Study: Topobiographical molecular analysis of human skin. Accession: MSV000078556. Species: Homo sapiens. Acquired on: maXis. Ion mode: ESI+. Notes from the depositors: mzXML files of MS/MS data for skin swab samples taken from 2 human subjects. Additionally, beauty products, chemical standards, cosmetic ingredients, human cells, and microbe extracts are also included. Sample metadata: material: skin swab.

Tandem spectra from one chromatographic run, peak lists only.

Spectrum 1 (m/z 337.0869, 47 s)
111.1149   70; 122.0777   70; 141.0877   85; 195.1127   78; 199.1967   70; 210.0340   93; 219.8622   89; 239.1033   89; 258.2433   74; 258.9914   74; 314.1152   100; 317.2166   78; 321.3059   89; 321.8509   74

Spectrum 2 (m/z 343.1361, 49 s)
105.0323   40; 163.0740   100; 164.0773   10; 180.9925   6; 181.0781   6; 209.1849   7; 269.0736   6; 279.0526   5; 285.2776   7; 289.2200   6; 293.1997   6; 307.1911   7; 323.0837   6; 327.3097   6

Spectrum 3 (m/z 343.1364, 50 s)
91.0528   4; 105.0330   26; 106.0363   5; 110.0694   4; 163.0741   100; 164.0790   16; 177.1110   4; 207.0967   4; 251.0479   4; 302.0244   5; 317.9323   5; 327.0746   6; 331.2202   4; 340.7021   5

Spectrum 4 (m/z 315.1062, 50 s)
105.0316   52; 115.0066   8; 117.0905   9; 128.0627   8; 149.0581   100; 150.0614   12; 150.0872   9; 151.0631   13; 177.0896   83; 263.1675   8; 275.1143   8; 281.1321   9; 285.0593   9; 295.0305   8

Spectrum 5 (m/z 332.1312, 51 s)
105.0327   29; 149.0581   100; 150.0613   13

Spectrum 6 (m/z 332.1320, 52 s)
105.0319   12; 149.0577   100; 150.0603   20

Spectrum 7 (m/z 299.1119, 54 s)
105.0311   23; 153.1250   10; 177.0894   21; 194.1473   8; 213.1717   8; 221.1610   8; 237.2223   11; 239.2336   20; 257.2461   100; 258.2470   11; 275.2549   18; 276.2642   13; 283.1723   13; 297.2199   8

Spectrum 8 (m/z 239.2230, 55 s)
105.0316   15; 106.0368   5; 110.1007   6; 117.0926   6; 123.1156   6; 125.0589   6; 133.1044   5; 137.0154   6; 149.1363   6; 163.0741   100; 164.0730   11; 167.0810   6; 182.1282   7; 222.2001   7

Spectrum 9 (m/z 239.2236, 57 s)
95.0843   10; 105.0314   41; 106.0361   13; 109.1019   13; 133.0992   10; 137.1295   12; 141.1702   7; 147.0821   7; 149.1301   7; 163.0728   100; 164.0785   24; 166.0905   6; 219.0420   7; 221.1529   7

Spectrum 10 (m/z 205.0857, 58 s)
115.0535   13; 117.0568   9; 118.0622   27; 124.0892   9; 132.0759   10; 143.0675   11; 145.9284   13; 146.0595   19; 147.0677   9; 163.9372   23; 172.1142   12; 186.9586   8; 188.0681   100; 189.0699   21

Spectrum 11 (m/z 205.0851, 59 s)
91.0584   5; 114.9715   5; 115.0507   5; 118.0638   13; 130.0633   7; 132.0775   6; 146.0598   25; 151.0728   5; 159.0889   12; 170.0560   7; 188.0684   100; 189.0715   19; 197.0809   5; 203.1325   7

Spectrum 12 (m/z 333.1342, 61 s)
105.0316   19; 149.0584   100; 150.0603   16

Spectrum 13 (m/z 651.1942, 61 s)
262.1105   8; 276.0150   8; 310.9972   7; 332.8031   7; 337.1026   100; 338.1011   27; 342.8630   7; 345.1456   7; 365.1336   11; 393.1750   7; 418.0008   8; 473.7024   8; 640.4745   8; 646.2941   7

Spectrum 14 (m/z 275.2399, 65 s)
121.0999   9; 135.1161   9; 139.1133   10; 153.1227   8; 159.1351   14; 167.1402   8; 191.1589   8; 195.1710   8; 195.9090   8; 248.1174   8; 257.2463   100; 258.2498   13; 259.0191   9; 259.1290   10

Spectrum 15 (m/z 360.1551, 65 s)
105.0326   39; 163.0736   100; 164.0767   13

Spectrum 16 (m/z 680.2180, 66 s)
105.0337   5; 337.1036   39; 338.1008   13; 339.1103   5; 355.0820   5; 365.1338   100; 366.1335   15; 367.3279   6; 431.0850   5; 480.9436   5; 503.0358   6; 509.5134   6; 573.1024   6; 593.3153   5

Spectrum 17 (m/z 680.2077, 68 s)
164.0803   10; 299.1909   5; 333.0682   5; 337.1039   55; 338.1054   8; 338.1967   6; 363.1674   6; 365.1333   100; 366.1381   26; 367.1492   7

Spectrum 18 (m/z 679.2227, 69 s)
163.0773   5; 285.0660   5; 308.9253   6; 315.1308   6; 337.1021   56; 337.2320   5; 338.1030   26; 339.1080   5; 365.1323   100; 365.6899   6; 366.1375   30; 391.0023   6; 548.1544   5; 665.1157   5

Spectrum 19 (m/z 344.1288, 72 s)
105.0317   50; 106.0367   8; 121.0627   6; 161.0157   7; 163.0742   100; 164.0764   20; 210.1117   6; 227.0871   6; 279.1654   6; 303.1760   7; 305.8300   6; 320.0414   8

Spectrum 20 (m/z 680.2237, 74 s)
203.0113   4; 205.0959   4; 261.1042   5; 337.1016   48; 338.1039   16; 365.1330   100; 366.1356   24; 466.2249   4; 543.9962   4; 567.8124   4; 637.3240   4

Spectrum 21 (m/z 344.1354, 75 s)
91.0546   6; 105.0325   51; 106.0386   6; 123.0438   7; 123.1188   6; 163.0728   100; 164.0759   13; 210.0885   6; 229.0746   6; 245.0266   6; 251.0855   9; 252.9919   8; 275.0745   7; 297.0520   7

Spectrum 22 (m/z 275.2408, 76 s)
97.0993   8; 137.1272   8; 157.1216   8; 163.0021   8; 170.0158   8; 171.1349   9; 173.1513   19; 213.9271   9; 219.2079   12; 241.1458   10; 254.0208   11; 257.2459   100; 258.2505   22; 273.1708   10

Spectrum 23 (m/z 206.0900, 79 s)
98.0163   8; 115.0535   32; 117.0591   8; 118.0649   17; 119.0679   12; 132.0759   11; 144.0774   17; 146.0569   39; 159.0884   21; 160.9878   8; 172.1142   8; 182.1174   8; 188.0690   100; 189.0720   16

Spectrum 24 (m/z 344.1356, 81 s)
105.0324   43; 107.0452   7; 111.1127   6; 121.0635   7; 123.0395   7; 149.0587   5; 163.0733   100; 164.0772   12; 169.0580   6; 183.1009   6; 209.1733   6; 240.2336   5; 293.2132   6; 328.0726   6

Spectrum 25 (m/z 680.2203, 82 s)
105.0307   5; 135.0052   5; 149.0539   5; 214.0262   4; 216.0904   5; 243.0949   5; 337.1043   43; 338.1057   18; 348.9199   6; 365.1339   100; 366.1360   23; 367.1355   6; 381.2551   5; 513.2495   6

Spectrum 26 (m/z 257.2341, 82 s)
103.0736   14; 105.0311   14; 109.1016   20; 111.1148   12; 117.0917   30; 121.1009   12; 123.1167   12; 125.1345   22; 141.9012   12; 145.1179   19; 159.1387   14; 163.0737   100; 183.9088   12; 198.0311   13

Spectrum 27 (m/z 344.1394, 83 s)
105.0318   38; 106.0382   12; 121.0671   6; 134.0897   6; 163.0729   100; 164.0733   15; 165.0825   6; 173.1173   5; 183.0955   10; 187.1150   6; 194.0532   6; 197.2234   6; 233.0805   5; 328.0833   6

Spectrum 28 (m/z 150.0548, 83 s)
105.0315   100; 106.0368   22; 108.0555   23; 109.0082   18; 113.9640   12; 117.0926   23; 121.0277   23; 129.0365   22; 132.0051   22; 135.1000   21

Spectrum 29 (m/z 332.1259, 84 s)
105.0330   23; 149.0576   100; 150.0621   15

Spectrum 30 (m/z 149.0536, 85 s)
103.0534   5; 105.0319   44; 105.0673   5; 106.0334   6; 114.9703   5; 117.0452   6; 122.0315   8; 131.9996   6; 132.0691   7; 139.9846   6; 149.0576   100

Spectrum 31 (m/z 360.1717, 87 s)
105.0319   57; 106.0387   6; 163.0738   100; 164.0759   21; 177.0932   5; 252.1611   5

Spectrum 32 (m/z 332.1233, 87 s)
105.0332   22; 149.0583   100; 150.0626   11; 151.0617   4

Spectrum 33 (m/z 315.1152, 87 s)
105.0001   5; 105.0321   33; 106.0334   8; 149.0580   100; 149.0902   5; 150.0600   23; 161.0838   5; 177.0901   42; 178.0939   9; 207.0280   6; 279.1056   5; 297.9918   5; 298.8813   5; 299.1908   5

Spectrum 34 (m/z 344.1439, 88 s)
105.0318   34; 106.0350   14; 121.0641   10; 162.8931   7; 163.0739   100; 164.0778   30; 165.0800   6; 184.1030   7; 199.0957   6; 204.0523   6; 213.1254   7; 276.0317   7; 305.9656   9; 310.0270   6

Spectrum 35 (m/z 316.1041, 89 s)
105.0325   36; 111.1148   5; 149.0580   100; 150.0617   10; 153.9134   6; 159.0013   4; 177.0896   33; 178.0925   13; 219.1699   6; 229.0658   5; 308.9882   5

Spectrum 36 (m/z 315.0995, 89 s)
105.0321   35; 106.0355   7; 108.0471   6; 149.0581   100; 150.0624   12; 177.0903   60; 177.1321   6; 184.1056   8; 222.0164   6; 229.0506   6; 244.0255   6; 257.0878   7; 257.1324   7; 274.1422   6

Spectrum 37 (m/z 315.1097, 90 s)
105.0319   23; 120.0868   4; 149.0581   100; 150.0629   18; 177.0895   72; 178.0930   8; 294.2284   4

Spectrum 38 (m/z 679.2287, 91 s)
104.0001   6; 337.1028   60; 338.1071   11; 339.1123   6; 365.1329   100; 366.1364   22; 367.1361   9; 368.1320   6; 443.0383   5; 469.0966   6; 522.1606   7; 573.0639   6; 588.9258   6; 660.2939   5

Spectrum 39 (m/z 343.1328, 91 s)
105.0326   23; 106.0375   5; 163.0737   100; 164.0773   12; 165.0786   6

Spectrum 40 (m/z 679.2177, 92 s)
105.0306   7; 149.0652   8; 163.0732   16; 165.0493   7; 166.0060   7; 261.1169   7; 280.1561   7; 337.1028   42; 338.1013   14; 339.1038   7; 365.1336   100; 366.0523   7; 366.1380   15; 367.1437   9

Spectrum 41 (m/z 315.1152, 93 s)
105.0317   42; 105.0490   5; 116.9980   8; 125.0945   6; 141.1254   6; 148.0869   6; 149.0581   100; 150.0141   8; 150.0616   15; 166.0522   7; 177.0889   66; 181.1128   7; 256.2629   6; 313.1715   7

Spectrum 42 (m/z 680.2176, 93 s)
256.2216   6; 307.1875   5; 336.2068   5; 337.1026   32; 337.2502   5; 338.1114   11; 338.1673   5; 365.1319   100; 366.1377   18; 367.1373   9; 403.8834   5; 420.7289   5; 571.4092   5; 631.1354   5

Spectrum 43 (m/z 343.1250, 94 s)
105.0326   29; 106.0367   5; 116.0729   5; 133.0809   5; 134.1012   6; 141.1112   5; 163.0734   100; 164.0735   16; 203.1331   6; 215.0803   5; 230.9231   5; 270.9225   5; 323.2254   5; 327.0182   5

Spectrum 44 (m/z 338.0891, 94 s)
151.1437   35; 153.1251   30; 156.0791   35; 185.0240   33; 239.2261   32; 257.2455   100; 272.8796   32; 276.0614   37; 297.0572   33; 313.0870   60; 315.0707   35; 316.8943   40; 321.3127   57

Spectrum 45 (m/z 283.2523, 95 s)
103.0759   48; 129.0876   25; 140.9932   26; 153.1644   22; 177.0925   26; 189.1629   23; 207.0966   24; 213.1805   23; 215.1969   36; 243.2291   36; 265.2483   100; 267.2664   24; 281.1420   38; 283.2520   37

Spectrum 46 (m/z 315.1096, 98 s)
100.0750   4; 105.0317   33; 106.0339   8; 123.0350   4; 137.0596   5; 148.9882   5; 149.0206   6; 149.0577   100; 150.0614   20; 177.0898   65; 178.1041   4; 203.0338   4; 217.9559   5; 298.0088   6

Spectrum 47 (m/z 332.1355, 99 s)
105.0323   19; 149.0579   100; 150.0614   17

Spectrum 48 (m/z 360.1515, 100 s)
105.0321   38; 106.0342   6; 163.0736   100; 164.0767   12; 177.0950   5

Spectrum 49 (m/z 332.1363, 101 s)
105.0313   22; 106.0341   8; 149.0577   100; 150.0614   16; 184.1434   4; 191.0654   5; 199.0704   4; 271.1156   4; 285.0793   4; 313.3236   5

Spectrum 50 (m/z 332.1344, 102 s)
105.0313   26; 149.0586   100; 150.0610   10; 315.1237   5

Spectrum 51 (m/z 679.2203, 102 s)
160.9905   5; 163.0657   5; 218.0177   7; 221.1080   5; 291.0791   5; 325.9298   5; 337.1031   55; 338.1059   15; 344.1530   5; 365.1332   100; 366.1356   29; 367.1373   6; 521.1257   6; 528.0563   6

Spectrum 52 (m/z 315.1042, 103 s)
105.0328   31; 106.0359   4; 149.0574   100; 149.1510   5; 150.0610   11; 151.0704   4; 158.1126   5; 177.0887   55; 178.0865   6; 198.2271   5; 204.9764   5; 223.1704   5; 272.2299   4; 277.9908   5

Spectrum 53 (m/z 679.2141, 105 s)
105.0326   7; 106.0313   5; 135.0375   5; 261.1040   5; 270.1081   5; 320.0768   12; 337.1033   42; 337.1551   5; 338.1052   19; 365.1329   100; 366.1349   15; 367.1343   11; 479.1007   6; 506.5643   6

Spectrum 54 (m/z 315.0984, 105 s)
95.0841   9; 105.0308   40; 123.0416   16; 144.9751   9; 149.0583   100; 150.0627   14; 151.0618   17; 165.0825   8; 177.0876   42; 183.0846   10; 229.0235   9; 245.0110   8; 277.9242   10; 279.1220   8

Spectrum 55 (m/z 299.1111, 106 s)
105.0337   12; 109.0995   12; 111.1106   7; 117.0896   11; 177.0886   33; 178.0896   8; 219.2052   10; 239.2353   10; 240.2266   7; 241.1551   11; 257.2454   100; 258.2496   21; 275.2552   48; 297.2211   11

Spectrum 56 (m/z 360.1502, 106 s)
105.0312   39; 106.0347   8; 163.0736   100; 164.0761   23; 170.0650   5; 197.2261   4; 202.1171   4; 230.1352   4; 231.0621   4

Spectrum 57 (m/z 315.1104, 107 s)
105.0308   32; 107.0369   6; 111.0812   6; 145.9270   6; 149.0589   100; 150.0620   16; 177.0882   32; 179.0865   9; 196.9776   8; 205.0730   6; 242.0697   9; 253.0015   6; 274.1915   7; 313.1576   6

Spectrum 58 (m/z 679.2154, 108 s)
337.1024   51; 338.1032   13; 365.1327   100; 366.1361   21

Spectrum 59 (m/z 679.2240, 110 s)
105.0306   5; 195.0126   5; 327.0829   5; 337.1051   39; 338.1064   14; 339.1129   8; 365.1324   100; 366.1350   40; 367.1401   5; 369.2927   5; 422.1125   5; 423.9485   5; 485.0813   5; 638.3231   5

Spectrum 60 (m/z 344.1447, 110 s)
86.0874   7; 105.0323   45; 106.0341   7; 107.0410   5; 130.0752   5; 137.0760   5; 163.0738   100; 164.0765   19; 165.0826   5; 166.9603   5; 212.1136   6; 285.0659   5; 320.0805   6; 328.1265   5

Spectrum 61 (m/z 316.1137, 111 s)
105.0313   32; 141.0546   6; 149.0588   100; 150.0633   24; 177.0884   68; 178.0936   15; 205.0418   5; 209.1014   6; 257.0592   5; 263.0933   6; 265.0512   6; 273.2082   6; 280.0257   6; 314.2068   6

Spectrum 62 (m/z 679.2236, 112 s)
268.8581   5; 337.1009   58; 338.1074   7; 339.1182   9; 365.1333   100; 365.1906   5; 365.4362   4; 366.1361   28; 367.1358   6; 437.1117   5; 484.0745   4; 591.1617   4; 593.1405   4

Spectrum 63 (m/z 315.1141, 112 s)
105.0313   29; 122.0358   5; 139.0382   4; 149.0574   100; 150.0588   13; 157.0966   7; 177.0887   31; 178.0925   9; 198.1149   5; 220.9926   5; 227.0360   5; 288.1016   5; 295.2216   5; 299.1219   6

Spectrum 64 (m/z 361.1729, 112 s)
105.0320   37; 123.0394   4; 150.9823   5; 158.1175   4; 163.0737   100; 164.0764   21; 165.0825   4; 233.0700   4; 240.9914   4; 343.3086   4

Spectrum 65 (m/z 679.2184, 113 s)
105.0347   6; 115.0427   6; 154.9386   6; 200.0336   6; 337.1025   99; 338.1085   31; 339.1047   8; 365.1342   100; 366.1362   26; 367.1443   10; 391.0767   6; 617.7313   6; 660.5391   6; 676.6501   6

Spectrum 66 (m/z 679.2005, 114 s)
163.0733   5; 164.0751   7; 217.0881   6; 293.9763   5; 302.8472   5; 337.1031   67; 338.1110   11; 364.8514   6; 365.1343   100; 366.1394   17; 369.1897   5; 593.2959   6; 669.5427   6; 674.7952   6

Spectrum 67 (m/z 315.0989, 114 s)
105.0325   27; 123.0417   5; 139.0362   5; 149.0596   100; 150.0614   11; 174.0997   7; 177.0897   48; 217.1965   9; 236.8949   6; 240.0973   7; 292.0432   8; 295.0805   7; 313.2771   6; 313.3088   11

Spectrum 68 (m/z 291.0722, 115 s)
95.0861   10; 123.0423   42; 139.0369   100; 140.0435   10; 143.0455   11; 147.0428   22; 149.0223   12; 161.0561   10; 165.0509   33; 207.0650   29; 226.0144   10; 269.0865   10; 271.2523   10; 275.1558   11

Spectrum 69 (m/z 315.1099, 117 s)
104.9757   8; 105.0321   43; 106.0341   18; 149.0580   100; 150.0629   22; 177.0895   40; 197.0867   7; 200.9431   6; 211.1737   7; 227.0243   7; 260.8923   7; 263.1353   8; 281.1655   7; 290.0558   7

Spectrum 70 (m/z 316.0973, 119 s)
105.0313   20; 149.0581   100; 150.0610   22; 156.9896   5; 163.0784   6; 177.0886   38; 178.0899   7; 179.0345   6; 205.1044   6; 241.1983   6; 261.0656   5; 271.0481   5; 299.2686   5; 301.2508   6

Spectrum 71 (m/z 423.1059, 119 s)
113.0745   7; 121.0299   7; 123.0429   17; 139.0372   55; 165.0527   20; 210.9772   8; 223.0944   12; 225.1032   8; 239.1202   7; 291.0847   100; 292.0893   22; 365.1359   16; 366.1323   12; 394.2286   7

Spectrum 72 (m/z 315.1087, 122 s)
95.0492   5; 98.1049   5; 105.0322   27; 106.0354   4; 149.0581   100; 150.0597   10; 157.1290   5; 159.9678   5; 167.0604   4; 177.0893   22; 178.0849   7; 181.0595   5; 313.0658   4; 313.2241   8

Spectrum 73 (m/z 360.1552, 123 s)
105.0328   41; 163.0737   100; 164.0775   15

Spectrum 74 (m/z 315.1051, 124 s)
105.0318   34; 106.0314   5; 149.0574   100; 150.0621   8; 177.0895   34; 178.0923   7; 178.1656   5; 194.0282   5; 197.0781   9; 199.0760   5; 209.0927   5; 235.0471   5; 279.1354   8; 292.1382   7

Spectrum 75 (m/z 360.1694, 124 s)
105.0323   57; 106.0334   7; 149.0174   7; 163.0739   100; 164.0770   11; 262.1138   4; 331.0754   4

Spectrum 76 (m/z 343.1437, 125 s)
105.0318   45; 106.0379   7; 115.0406   6; 143.1115   5; 163.0736   100; 164.0769   12; 171.0981   9; 193.0538   10; 207.0737   5; 225.0841   6; 253.1786   5; 259.0616   6; 322.1503   6; 327.0756   11

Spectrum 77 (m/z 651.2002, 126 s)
105.0326   7; 169.0527   7; 209.0697   7; 251.0005   7; 275.9556   6; 307.1455   11; 311.1948   7; 337.1028   100; 337.1953   7; 338.1041   32; 339.1049   16; 353.0851   8; 365.1349   13; 649.4772   10

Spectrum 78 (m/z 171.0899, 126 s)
98.0990   48; 105.0632   48; 111.0100   43; 111.0477   52; 111.0749   43; 120.0454   46; 125.0568   43; 127.0768   52; 128.1099   43; 132.0043   44; 152.1061   100; 153.0904   67; 169.0472   83; 169.1174   44

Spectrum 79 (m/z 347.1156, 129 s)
110.0339   5; 121.9743   5; 125.0587   13; 139.0388   13; 153.0531   8; 154.0605   10; 155.0322   10; 164.0759   14; 165.0757   7; 185.0792   100; 186.0846   14; 231.0529   6; 241.1605   7; 311.1340   6

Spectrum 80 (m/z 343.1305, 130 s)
105.0317   47; 110.0381   6; 163.0732   100; 164.0795   28; 171.1140   6; 181.0492   8; 186.0828   5; 199.0984   6; 226.0276   6; 242.0790   6; 291.0586   7; 291.1603   6; 309.1138   7; 327.2014   6

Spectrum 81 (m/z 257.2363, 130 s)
96.9915   37; 103.0776   29; 105.0328   58; 163.0730   43; 164.0760   37; 181.1608   38; 195.0931   33; 201.1814   32; 228.1398   30; 239.1281   100; 240.0941   33; 241.1380   43; 248.0828   29; 250.0847   30

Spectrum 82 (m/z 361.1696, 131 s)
105.0329   36; 106.0354   5; 163.0742   100; 164.0775   14; 181.0480   4

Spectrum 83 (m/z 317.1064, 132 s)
105.0320   38; 106.0357   18; 149.0574   100; 150.0620   28; 151.0612   10; 177.0896   46; 178.0907   21; 194.0541   9; 195.0611   8; 197.0797   10; 198.0786   8; 209.0783   9; 263.0855   11; 264.1013   8

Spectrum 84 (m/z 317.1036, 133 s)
105.0318   31; 106.0356   12; 149.0587   100; 150.0619   17; 167.0694   8; 177.0899   52; 178.0927   7; 182.0601   6; 194.0544   5; 197.0783   8; 209.0784   7; 223.0901   4; 263.0872   6; 282.1062   5

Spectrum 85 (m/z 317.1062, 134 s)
105.0330   29; 133.0259   12; 149.0577   100; 150.0613   19; 177.0896   52; 178.0919   13; 185.0802   11; 194.0579   17; 197.0812   13; 209.0765   31; 223.0961   8; 227.0912   21; 263.0869   11; 281.1006   17

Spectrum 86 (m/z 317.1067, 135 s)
105.0310   31; 149.0581   100; 150.0622   19; 167.0707   18; 177.0896   45; 178.0907   13; 182.0573   19; 185.0780   12; 194.0547   28; 197.0810   12; 209.0795   22; 227.0871   23; 228.0947   13; 263.0912   12

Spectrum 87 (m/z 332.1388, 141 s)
105.0314   31; 106.0333   4; 135.1159   4; 144.0954   4; 147.1181   4; 149.0582   100; 150.0597   21; 151.0360   5; 169.0836   4; 241.0807   6; 311.0916   4; 313.2081   5; 324.1264   5

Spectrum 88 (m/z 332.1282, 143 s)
105.0306   16; 149.0581   100; 150.0602   12

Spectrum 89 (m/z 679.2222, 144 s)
133.0992   8; 149.0562   11; 205.0474   7; 245.0609   6; 261.1073   8; 305.1141   6; 315.7557   7; 337.1025   81; 338.1088   14; 365.1358   100; 366.1354   34; 458.1252   7; 467.1868   7; 533.2176   7

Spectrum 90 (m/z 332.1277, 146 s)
105.0321   30; 106.0355   4; 129.0613   5; 129.9754   4; 149.0585   100; 150.0626   12; 156.9821   4; 157.1042   4; 173.1286   4; 198.0674   4; 269.0832   4; 271.0599   5; 288.1254   4; 314.1045   5

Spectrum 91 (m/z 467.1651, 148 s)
98.9714   66; 123.0836   74; 137.0551   66; 153.1285   74; 167.1042   66; 174.1102   77; 217.0823   100; 239.1310   66; 265.1381   66; 289.0678   71; 359.2301   66; 361.1204   80; 364.0999   66; 436.2644   74
